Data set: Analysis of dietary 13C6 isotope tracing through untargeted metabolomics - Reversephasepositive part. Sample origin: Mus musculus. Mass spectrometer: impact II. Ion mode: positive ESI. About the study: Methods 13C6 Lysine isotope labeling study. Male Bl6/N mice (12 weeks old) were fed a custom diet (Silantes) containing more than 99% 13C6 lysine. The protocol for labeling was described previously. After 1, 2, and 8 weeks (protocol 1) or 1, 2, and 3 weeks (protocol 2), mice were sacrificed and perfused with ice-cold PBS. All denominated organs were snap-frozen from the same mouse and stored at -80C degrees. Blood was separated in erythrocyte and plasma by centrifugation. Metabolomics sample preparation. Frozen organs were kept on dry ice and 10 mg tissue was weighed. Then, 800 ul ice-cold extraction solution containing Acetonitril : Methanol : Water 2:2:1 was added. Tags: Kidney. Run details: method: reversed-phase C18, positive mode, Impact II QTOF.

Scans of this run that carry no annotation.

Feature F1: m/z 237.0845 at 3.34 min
55.911;83
65.013;172
89.033;65
92.024;276
101.910;41
115.028;45
120.017;700
121.005;57
124.987;92
131.022;44
145.903;71
152.037;55
162.028;999
163.033;122
205.017;38
207.035;41

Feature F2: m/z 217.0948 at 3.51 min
55.029;36
67.029;60
77.011;51
81.043;32
91.028;48
95.059;91
97.038;111
99.054;56
103.026;41
115.027;68
117.043;33
123.053;54
134.034;55
141.063;107
143.045;124
144.054;999
145.058;56
155.033;32

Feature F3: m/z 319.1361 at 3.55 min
55.030;55
57.009;294
70.986;53
71.024;314
73.003;106
85.002;243
85.038;57
97.003;42
97.074;370
112.996;258
125.069;999
126.073;98
127.085;41
131.007;91
140.991;176
143.080;681
144.084;91
159.002;307

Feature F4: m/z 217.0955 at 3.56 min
67.028;48
73.999;52
91.028;79
97.037;62
103.027;58
104.023;54
106.038;51
115.028;112
116.032;57
117.030;64
127.029;51
130.039;48
134.032;122
141.064;89
143.046;97
144.053;999
145.057;98
169.051;52

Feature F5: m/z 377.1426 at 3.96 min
69.007;108
84.017;80
99.015;73
121.074;92
125.035;80
145.050;97
170.046;142
172.060;949
173.064;147
194.058;79
198.040;621
200.055;88
209.072;77
216.052;177
243.065;999
244.069;159
359.119;73

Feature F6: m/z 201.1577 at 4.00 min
55.910;83
71.024;24
71.904;21
72.911;108
82.986;25
96.934;53
111.053;30
113.080;125
114.064;999
114.944;56
115.067;75
117.908;102
124.939;41
128.924;48
131.091;155
139.048;21
158.935;23

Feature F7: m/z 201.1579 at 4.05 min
55.910;132
56.918;54
71.023;100
71.903;56
72.911;213
89.913;28
96.935;80
100.916;28
113.080;200
114.064;999
114.944;83
115.068;80
117.908;154
124.940;123
128.923;76
131.091;170
135.918;60
158.936;102

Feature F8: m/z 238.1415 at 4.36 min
77.012;66
89.012;105
93.043;71
105.043;66
115.027;98
116.035;71
121.074;93
124.988;999
126.985;338
128.034;96
129.042;73
135.090;55
163.005;62
179.037;319
181.033;88
207.033;261
209.031;85
220.065;185

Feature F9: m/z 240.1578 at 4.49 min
56.917;68
89.011;75
93.043;89
115.027;94
116.035;101
121.074;104
124.988;999
125.992;125
126.986;276
128.036;126
129.043;108
141.932;83
179.037;293
181.034;96
207.032;246
209.031;96
220.065;160
238.077;152

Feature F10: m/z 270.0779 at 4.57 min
91.027;80
120.054;50
130.037;54
131.046;120
146.069;127
158.035;54
158.934;48
159.041;108
160.049;168
173.058;60
174.065;999
175.069;174
190.097;479
254.026;346
255.029;52

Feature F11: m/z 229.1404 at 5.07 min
55.910;391
56.917;347
72.911;250
96.933;108
97.942;100
100.905;167
101.913;128
105.908;107
114.945;126
117.908;99
118.915;116
128.023;156
128.924;213
141.932;173
143.908;83
145.903;999
163.914;483
186.930;159

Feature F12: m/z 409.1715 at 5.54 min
85.002;38
189.053;39
190.062;361
218.095;999
219.097;153
234.131;33
247.109;51
394.142;735
395.144;175

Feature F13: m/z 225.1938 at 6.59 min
55.030;331
55.910;323
56.917;282
61.014;167
72.911;201
98.933;149
100.085;532
101.914;160
114.945;371
126.941;196
128.912;141
141.932;174
143.907;148
143.931;278
145.903;999
163.914;469
186.931;218
207.009;193

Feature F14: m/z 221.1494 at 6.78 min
65.014;105
93.006;34
121.009;24
148.996;999
150.001;69
177.029;114

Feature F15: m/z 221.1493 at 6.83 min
55.911;48
57.045;49
65.013;58
140.937;46
148.997;999
177.029;118

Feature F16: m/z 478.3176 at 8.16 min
162.102;11
184.048;8
272.125;7
285.120;15
301.152;8
314.160;6
329.185;35
337.259;14
405.213;15
406.217;6
434.255;155
435.259;57
436.261;10
448.270;11
449.279;50
450.284;17
478.322;999

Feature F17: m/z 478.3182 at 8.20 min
307.200;14
329.184;38
337.260;27
338.263;14
405.217;15
434.256;230
435.258;67
436.265;15
448.270;38
449.277;63
450.284;21
478.323;999

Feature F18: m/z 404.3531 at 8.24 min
55.030;15
57.045;13
60.019;18
60.056;38
71.060;14
87.063;12
88.011;15
89.015;540
95.059;12
148.089;22
283.246;35
345.267;87
402.349;53
404.347;999

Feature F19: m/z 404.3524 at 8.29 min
57.045;34
60.019;40
60.056;161
88.012;54
89.015;830
283.244;80
345.267;59
346.276;41
404.347;999

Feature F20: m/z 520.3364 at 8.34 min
60.056;41
71.048;31
86.070;207
98.957;23
104.080;667
105.084;55
124.973;234
166.037;45
184.048;999
185.050;50
502.336;34

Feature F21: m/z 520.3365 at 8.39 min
60.056;64
86.070;188
104.080;638
105.083;27
124.973;203
166.037;61
184.048;999
185.052;42
502.331;27

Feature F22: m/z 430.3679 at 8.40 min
60.056;73
88.013;41
89.015;681
93.043;43
95.058;57
148.090;59
371.285;84
430.367;999

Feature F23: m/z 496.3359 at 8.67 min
57.045;14
60.056;41
71.047;20
86.070;190
98.957;14
104.080;518
105.083;30
124.973;166
166.036;41
184.048;681
185.051;36
478.330;38
496.343;999

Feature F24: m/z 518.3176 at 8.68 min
57.046;51
60.054;74
71.048;68
71.060;39
86.070;169
104.080;999
146.955;242
162.921;42
184.048;217
313.256;112
459.248;175
460.253;77
461.253;40
515.319;87
515.820;48
516.323;53

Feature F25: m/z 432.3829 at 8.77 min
57.044;34
60.055;54
81.043;29
88.013;36
89.015;827
98.957;22
311.276;52
373.304;46
430.385;53
432.383;999

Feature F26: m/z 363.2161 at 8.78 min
54.994;165
71.061;256
73.003;395
77.013;161
104.973;427
105.007;527
106.010;244
122.984;132
163.050;999
164.054;230
169.168;113
176.996;275
243.079;141

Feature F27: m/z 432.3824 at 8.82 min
57.044;40
60.019;86
60.056;44
88.013;51
89.015;756
124.974;39
148.089;51
311.274;44
430.383;35
432.381;999

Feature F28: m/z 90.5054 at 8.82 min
54.913;86
57.910;999
59.905;436
61.903;47
74.912;83
74.971;66
79.971;49
80.914;49
84.920;43
87.978;220

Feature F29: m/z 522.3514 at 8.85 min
60.056;87
71.047;31
86.070;291
98.957;31
104.080;663
105.083;28
124.973;255
166.037;93
184.048;999
185.051;41
504.351;38

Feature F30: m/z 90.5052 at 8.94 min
55.909;43
57.910;999
59.905;303
61.902;56
65.968;106
70.963;48
74.972;55
78.971;155
79.970;63
80.915;56
81.912;55
83.911;57
84.919;47
84.968;54
87.978;186
88.976;106

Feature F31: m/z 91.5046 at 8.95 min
57.910;999
59.905;366
61.903;76
61.999;146
65.966;49
71.003;165
71.915;45
74.972;57
78.973;80
80.008;57
80.914;59
83.911;73
83.970;80
84.918;63
87.910;50
87.977;249
88.976;68

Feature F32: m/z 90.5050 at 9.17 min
55.911;44
57.910;999
59.905;488
65.967;104
74.972;50
78.973;188
80.914;64
86.916;44
87.978;161
88.976;44

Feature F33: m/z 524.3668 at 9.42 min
60.056;52
86.070;217
98.957;20
104.080;639
105.083;37
124.972;200
166.037;59
184.048;999
185.052;60
506.363;26

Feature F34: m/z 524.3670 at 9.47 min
60.056;52
86.070;220
104.080;710
105.083;35
124.973;204
145.095;23
166.036;48
184.048;999
185.051;59
506.364;34

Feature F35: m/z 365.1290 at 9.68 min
184.044;999

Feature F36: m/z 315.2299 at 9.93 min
77.012;183
91.027;21
95.060;28
105.006;699
106.010;56
123.090;25
149.033;999
150.036;99

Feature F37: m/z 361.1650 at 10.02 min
46.043;36
77.010;66
91.028;33
105.006;873
106.011;52
130.970;25
157.076;50
163.049;999
164.053;82
170.972;33
211.003;28
255.152;31
300.187;27
341.199;260
342.198;41

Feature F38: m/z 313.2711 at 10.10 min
57.046;25
77.012;116
91.028;57
95.023;28
95.060;24
105.006;468
106.010;23
149.033;999
150.037;26

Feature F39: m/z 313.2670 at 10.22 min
77.012;150
91.028;42
95.023;21
105.006;627
106.011;74
149.033;999
150.037;87

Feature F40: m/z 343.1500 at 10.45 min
77.012;105
105.006;999
106.008;35
163.049;811
164.053;71
341.257;34

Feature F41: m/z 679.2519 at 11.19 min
243.077;22
337.090;483
338.095;98
339.100;21
365.125;999
366.128;168

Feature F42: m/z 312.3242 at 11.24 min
72.018;57
77.012;114
91.027;75
95.022;33
105.007;531
116.080;28
149.033;999

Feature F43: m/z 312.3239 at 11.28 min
46.041;22
55.030;24
57.046;62
72.019;24
77.012;114
91.028;82
105.006;495
149.033;999
150.035;33
209.088;33

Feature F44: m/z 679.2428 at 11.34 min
243.078;24
337.090;565
338.094;67
365.124;999
366.128;240
367.128;28
677.486;61

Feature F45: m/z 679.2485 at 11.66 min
243.078;23
337.091;531
338.094;78
365.125;999
366.129;240
367.131;21

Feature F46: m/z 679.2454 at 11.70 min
243.076;24
337.091;491
338.094;105
365.125;999
366.129;182
367.133;26

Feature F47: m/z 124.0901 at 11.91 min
42.011;999
43.014;133
62.904;97
83.034;144
107.034;66
122.070;244

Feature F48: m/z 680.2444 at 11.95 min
337.090;528
338.094;96
365.124;999
366.128;268
367.131;25

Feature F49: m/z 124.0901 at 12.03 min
42.011;999
43.014;49
80.023;55
83.034;154
107.032;40
122.069;116

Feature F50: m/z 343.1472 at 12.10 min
77.012;115
100.049;54
105.007;999
106.010;145
163.050;870
164.053;62
297.060;98
340.100;56
341.249;113

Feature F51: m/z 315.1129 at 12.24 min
77.013;100
95.022;59
105.007;802
106.010;51
149.033;999

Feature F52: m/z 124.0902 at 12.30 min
42.011;999
62.904;87
83.034;187
122.068;191

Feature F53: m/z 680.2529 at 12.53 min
337.090;474
338.094;91
339.098;25
365.125;999
366.129;230

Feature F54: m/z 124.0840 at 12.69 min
42.011;999
83.034;256
122.070;130

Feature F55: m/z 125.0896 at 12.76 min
42.011;999
62.904;93
83.034;112
96.017;68
106.039;65
122.071;167
123.067;84

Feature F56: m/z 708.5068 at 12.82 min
46.041;63
365.125;999
366.127;165
367.133;62
383.122;29
439.200;212
495.269;582
496.273;245
551.338;387
552.343;167
607.408;132
608.412;81
663.479;327
664.483;159

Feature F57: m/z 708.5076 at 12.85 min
46.043;48
337.092;58
365.124;999
366.128;273
367.132;35
439.202;105
495.268;442
496.277;98
497.276;32
551.338;284
552.343;102
607.409;132
608.410;62
663.480;217
664.476;62
665.486;30

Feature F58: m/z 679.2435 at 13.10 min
337.091;555
338.094;93
365.125;999
366.129;232

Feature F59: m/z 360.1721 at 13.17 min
46.042;35
77.013;56
105.007;933
106.010;78
163.049;999
164.053;122

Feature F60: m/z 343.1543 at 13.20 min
77.013;128
89.033;56
100.049;191
105.007;999
106.010;85
149.034;63
163.049;927
164.054;61
341.252;132
